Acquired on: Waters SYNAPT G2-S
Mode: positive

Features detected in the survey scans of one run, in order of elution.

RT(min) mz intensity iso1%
8.63 165.113 1.7e2 -
8.63 173.081 1.7e2 -
8.65 242.281 2.8e2 -
8.65 401.214 2.2e2 -
8.65 368.425 1.7e2 -
8.65 374.337 1.5e2 -
8.67 348.322 2.5e2 -
8.70 837.230 3.5e2 -
8.70 638.301 2.3e2 -
8.70 217.104 2.1e2 -
8.70 474.464 1.6e2 -
8.72 516.537 3.1e2 -
8.72 745.261 2.4e2 -
8.72 613.171 1.8e2 -
8.72 199.179 1.8e2 -
8.72 309.163 1.7e2 -
8.74 376.360 1.5e2 -
8.75 530.524 2.2e2 -
8.77 299.145 2.6e2 -
8.77 528.507 2.0e2 -
8.79 281.049 4.5e2 -
8.79 724.332 3.0e2 -
8.79 376.354 2.1e2 -
8.79 144.102 1.9e2 -
8.79 363.370 1.6e2 -
8.79 327.198 1.6e2 -
8.81 230.136 2.3e2 -
8.81 570.594 1.9e2 -
8.81 294.169 1.6e2 -
8.82 422.468 2.1e2 -
8.82 210.113 1.7e2 -
8.82 799.234 1.6e2 -
8.84 281.045 2.2e2 -
8.84 125.071 1.7e2 -
8.84 231.066 1.5e2 -
8.87 275.102 2.5e2 -
8.87 281.088 2.3e2 -
8.87 133.085 1.5e2 -
8.90 326.377 5.0e2 -
8.90 439.170 4.0e2 -
8.90 613.178 3.6e2 -
8.90 359.122 3.2e2 -
8.90 304.060 2.1e2 -
8.90 363.162 1.6e2 -
8.90 332.355 1.5e2 -
8.92 487.155 4.5e2 37
8.92 150.112 3.9e2 -
8.92 536.163 3.9e2 -
8.92 659.227 3.7e2 -
8.92 402.094 3.1e2 -
8.92 168.047 2.7e2 -
8.92 210.110 2.0e2 -
8.92 121.038 1.9e2 -
8.94 385.145 5.0e2 -
8.94 831.300 4.5e2 -
8.94 745.262 3.5e2 -
8.94 335.339 3.0e2 -
8.94 213.072 2.9e2 -
8.94 226.179 2.9e2 -
8.94 209.154 2.7e2 -
8.94 112.051 2.2e2 -
8.94 381.143 2.0e2 -
8.94 643.250 2.0e2 -
8.94 129.102 1.8e2 -
8.94 764.629 1.6e2 -
8.95 306.305 5.0e2 -
8.95 285.333 4.9e2 -
8.95 283.127 4.7e2 -
8.95 688.196 4.2e2 -
8.95 140.001 2.7e2 -
8.95 174.887 2.6e2 -
8.95 152.057 2.4e2 -
8.95 313.138 2.3e2 -
8.95 343.295 2.2e2 -
8.95 195.120 2.1e2 -
8.95 180.102 2.0e2 -
8.95 488.316 2.0e2 -
8.95 302.105 1.7e2 -
8.95 308.184 1.6e2 -
8.95 310.198 1.6e2 -
8.95 418.242 1.6e2 -
8.97 252.107 4.0e2 -
8.97 550.624 3.7e2 -
8.97 182.081 3.0e2 -
8.97 401.214 2.6e2 -
8.97 146.081 2.6e2 -
8.97 381.147 2.4e2 -
8.97 810.377 2.3e2 -
8.97 638.293 2.1e2 -
8.97 133.063 2.0e2 -
8.97 528.510 2.0e2 -
8.97 346.307 2.0e2 -
8.97 282.050 1.9e2 -
8.97 255.103 1.6e2 -
8.97 168.069 1.6e2 -
8.99 258.280 3.8e2 -
8.99 194.153 3.5e2 -
8.99 226.142 2.6e2 -
8.99 638.299 2.5e2 -
8.99 474.465 2.4e2 -
8.99 502.494 1.7e2 -
8.99 116.071 1.7e2 -
8.99 155.069 1.6e2 -
9.01 708.337 2.6e2 -
9.01 212.840 2.5e2 -
9.01 268.261 2.5e2 -
9.01 679.325 2.4e2 -
9.01 316.085 2.3e2 -
9.01 154.085 2.2e2 -
9.01 173.080 1.7e2 -
9.01 429.089 1.6e2 -
9.02 471.182 2.7e2 -
9.02 429.238 2.1e2 -
9.02 557.219 2.1e2 -
9.02 294.172 2.0e2 -
9.02 779.146 1.8e2 -
9.02 148.087 1.5e2 -
9.04 171.148 3.4e2 -
9.04 182.189 3.0e2 -
9.04 256.117 2.3e2 -
9.04 460.479 2.0e2 -
9.06 126.055 5.0e2 -
9.06 169.133 4.6e2 -
9.06 138.055 4.4e2 -
9.06 385.146 2.7e2 -
9.06 227.110 2.5e2 -
9.06 470.267 2.3e2 -
9.06 130.086 2.2e2 -
9.06 472.448 2.2e2 -
9.06 389.394 2.1e2 -
9.06 345.153 1.9e2 -
9.06 449.198 1.6e2 -
9.06 258.130 1.5e2 -
9.07 139.123 2.7e2 -
9.07 381.141 2.7e2 -
9.07 170.081 2.7e2 -
9.07 763.213 2.6e2 -
9.07 836.218 2.5e2 -
9.07 729.290 2.4e2 -
9.07 408.358 2.1e2 -
9.07 745.270 2.0e2 -
9.07 376.352 2.0e2 -
9.07 356.069 1.7e2 -
9.07 780.151 1.5e2 -
9.09 837.242 2.7e2 -
9.09 801.243 1.9e2 -
9.09 288.086 1.8e2 -
9.09 643.261 1.6e2 -
9.11 423.196 4.9e2 36
9.11 573.191 4.6e2 -
9.11 194.116 4.1e2 -
9.11 269.302 3.5e2 -
9.11 348.325 3.2e2 -
9.11 530.527 2.6e2 -
9.11 459.193 2.1e2 -
9.11 557.209 1.9e2 -
9.11 346.343 1.8e2 -
9.11 422.469 1.6e2 -
9.11 286.309 1.5e2 -
9.13 446.131 3.0e2 -
9.13 359.123 2.6e2 -
9.13 255.133 2.2e2 -
9.13 312.359 2.1e2 -
9.13 745.262 2.1e2 -
9.13 534.248 1.8e2 -
9.14 550.625 4.0e2 -
9.14 170.128 3.2e2 -
9.14 659.234 2.6e2 50
9.14 310.164 2.4e2 -
9.14 182.191 2.0e2 -
9.14 764.207 1.6e2 -
9.17 354.284 2.2e2 -
9.17 213.240 1.5e2 -
9.19 552.264 2.3e2 -
9.19 299.114 1.7e2 -
9.19 584.468 1.6e2 -
9.21 688.202 3.1e2 -
9.21 230.139 2.5e2 -
9.21 242.284 1.6e2 -
9.22 780.141 1.8e2 -
9.24 217.102 2.4e2 -
9.24 346.308 1.9e2 -
9.26 348.322 2.6e2 -
9.27 612.184 5.0e2 -
9.27 209.173 2.0e2 -
9.29 332.882 3.4e2 -
9.29 799.245 3.3e2 -
9.29 487.508 3.3e2 -
9.29 394.436 1.8e2 -
9.31 158.950 3.2e2 -
9.31 487.497 3.2e2 -
9.31 516.534 2.8e2 -
9.31 170.080 2.7e2 -
9.31 268.263 2.1e2 -
9.33 336.891 2.6e2 -
9.34 302.944 4.2e2 -
9.34 182.987 3.0e2 -
9.34 256.927 1.8e2 -
9.34 614.178 1.7e2 -
9.36 234.906 4.2e2 -
